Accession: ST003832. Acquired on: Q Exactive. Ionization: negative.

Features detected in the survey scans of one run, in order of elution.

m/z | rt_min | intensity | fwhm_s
266.999 | 8.10 | 9.2e4 | 9
315.034 | 8.10 | 9.1e4 | 10
347.044 | 8.10 | 7.1e4 | 9
345.011 | 8.10 | 6.4e4 | 4
365.085 | 8.10 | 5.4e4 | 7
319.068 | 8.10 | 5.3e4 | 3
389.954 | 8.10 | 4.7e4 | 12
388.022 | 8.10 | 4.5e4 | 9
126.020 | 8.10 | 4.1e4 | 10
311.062 | 8.10 | 4.1e4 | 3
332.032 | 8.10 | 3.8e4 | 9
366.086 | 8.10 | 3.8e4 | 9
808.125 | 8.12 | 2.8e5 | 12
405.086 | 8.12 | 2.7e5 | 13
127.004 | 8.12 | 2.5e5 | 21
373.063 | 8.12 | 2.4e5 | 19
289.038 | 8.12 | 2.2e5 | 13
349.059 | 8.12 | 2.1e5 | 36
239.004 | 8.12 | 1.9e5 | 12
156.002 | 8.12 | 1.7e5 | 10
343.032 | 8.12 | 1.5e5 | 13
351.074 | 8.12 | 9.5e4 | 13
325.042 | 8.12 | 7.9e4 | 13
112.012 | 8.12 | 7.1e4 | 7
423.041 | 8.12 | 5.2e4 | 21
368.074 | 8.12 | 4.4e4 | 6
241.036 | 8.12 | 4.2e4 | 4
241.218 | 8.12 | 4.0e4 | 4
420.120 | 8.12 | 3.8e4 | 4
339.075 | 8.14 | 3.8e5 | 9
337.059 | 8.14 | 3.5e5 | 4
263.058 | 8.14 | 3.5e5 | 9
352.058 | 8.14 | 3.3e5 | 10
248.046 | 8.14 | 1.8e5 | 7
428.981 | 8.14 | 9.6e4 | 7
291.054 | 8.14 | 8.0e4 | 9
338.079 | 8.14 | 7.7e4 | 7
351.004 | 8.14 | 3.4e5 | 8
331.029 | 8.14 | 3.0e5 | 6
336.063 | 8.14 | 1.1e5 | 4
